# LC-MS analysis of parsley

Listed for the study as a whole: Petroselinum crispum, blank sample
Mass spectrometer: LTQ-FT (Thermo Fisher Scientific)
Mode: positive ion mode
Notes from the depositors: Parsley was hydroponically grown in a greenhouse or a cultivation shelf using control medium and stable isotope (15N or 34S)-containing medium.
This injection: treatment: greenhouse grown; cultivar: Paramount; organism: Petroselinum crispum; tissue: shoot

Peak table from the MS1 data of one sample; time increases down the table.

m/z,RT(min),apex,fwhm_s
796.4715,101.44,1.1e7,12
817.4026,101.44,1.0e6,12
801.4298,101.44,3.9e5,11
779.4482,101.44,3.4e5,9
780.5282,101.61,2.4e5,10
752.4457,101.67,1.7e7,13
773.3764,101.67,1.7e6,12
757.4031,101.67,9.1e5,10
735.4219,101.67,4.4e5,12
755.4477,101.67,4.3e5,12
766.4645,101.67,2.0e5,12
645.3714,101.67,1.5e5,12
708.4191,101.89,2.6e7,11
729.3497,101.89,2.1e6,14
713.3762,101.89,1.6e6,11
691.3953,101.89,5.1e5,10
601.3450,101.89,3.6e5,11
722.4374,101.89,3.4e5,11
678.4116,102.12,7.4e5,11
557.3184,102.12,6.9e5,10
647.3693,102.12,4.9e5,10
692.4276,102.12,2.0e5,10
731.4397,102.12,1.6e5,8
664.3933,102.15,3.0e7,14
685.3237,102.15,3.2e6,13
669.3501,102.15,2.5e6,11
748.4546,102.15,1.8e5,8
778.5133,102.28,1.5e5,9
623.3696,102.35,8.7e5,13
620.3671,102.38,3.7e7,13
641.2975,102.38,4.0e6,13
625.3235,102.38,3.6e6,13
634.3850,102.38,1.2e6,10
513.2922,102.38,1.0e6,10
704.4280,102.38,4.7e5,8
603.3431,102.38,3.9e5,8
648.4013,102.38,3.3e5,10
690.4130,102.38,3.0e5,8
687.4127,102.38,3.0e5,8
673.3970,102.38,1.6e5,8
620.3510,102.41,8.4e5,16
641.2787,102.41,1.4e5,14
708.4225,102.56,1.6e5,12
469.2653,102.61,1.2e6,11
487.2764,102.61,1.5e5,11
590.3579,102.64,1.5e6,13
576.3277,102.64,7.6e5,13
660.4008,102.64,7.4e5,10
604.3743,102.64,4.7e5,13
646.3852,102.64,4.0e5,10
576.3567,102.64,2.9e5,16
643.3854,102.64,2.7e5,8
629.3701,102.64,2.2e5,10
576.3409,102.66,3.0e7,16
581.2966,102.66,4.0e6,16
597.2707,102.66,3.4e6,16
664.3958,102.80,3.0e5,11
538.2743,102.87,7.0e5,17
532.3145,102.90,2.1e7,14
546.3311,102.90,1.4e6,16
616.3734,102.90,1.1e6,11
425.2388,102.90,7.0e5,10
602.3580,102.90,6.4e5,11
560.3471,102.90,6.3e5,14
533.3092,102.90,3.4e5,14
539.2685,102.90,2.8e5,16
554.2435,102.90,2.1e5,13
599.3585,102.90,1.8e5,10
585.3427,102.90,1.6e5,8
443.2497,102.90,1.3e5,11
553.2445,102.93,2.2e6,14
537.2702,102.96,4.1e6,14
620.3684,103.06,5.0e5,11
491.3159,103.09,6.4e5,9
513.2980,103.09,2.7e5,8
898.5428,103.09,2.3e5,12
489.2840,103.16,1.6e5,15
491.2898,103.19,1.6e5,8
573.3507,103.19,1.4e5,8
488.2884,103.22,1.5e7,13
494.2434,103.22,1.9e5,15
510.2171,103.22,1.5e5,13
509.2183,103.24,1.9e6,13
572.3470,103.24,9.9e5,13
558.3317,103.24,4.1e5,13
381.2127,103.24,3.7e5,13
488.2790,103.24,2.7e5,15
488.2998,103.24,1.4e5,13
493.2441,103.27,3.0e6,15
502.3048,103.27,1.6e6,13
516.3209,103.27,6.7e5,13
576.3422,103.31,6.1e5,13
854.5165,103.36,2.8e5,16
617.4199,103.51,1.2e6,15
639.4029,103.51,1.5e5,15
810.4897,103.56,2.6e5,16
444.2622,103.59,3.4e6,10
465.1926,103.59,4.1e5,12
449.2186,103.59,3.8e5,14
445.2628,103.59,2.4e5,10
458.2790,103.59,2.0e5,14
528.3211,103.59,1.6e5,14
532.3160,103.62,3.3e5,14
766.4633,103.82,2.1e5,16
599.4085,103.95,1.2e7,17
615.4051,103.95,5.3e5,45
583.4155,103.95,2.2e5,23
488.2896,103.95,1.7e5,15
435.2898,103.95,1.6e5,25
599.3941,103.98,2.2e5,41
926.5854,104.37,3.5e5,20
505.3306,104.45,3.0e6,16
527.3131,104.45,1.2e6,18
1031.6390,104.45,7.5e5,12
543.2878,104.45,4.0e5,16
536.3740,104.45,3.8e5,16
550.3899,104.45,1.6e5,16
1026.6841,104.48,3.4e5,12
583.4152,104.67,1.6e5,18
576.3407,105.06,2.7e5,9
651.1545,105.13,5.7e5,10
565.1546,105.13,3.9e5,10
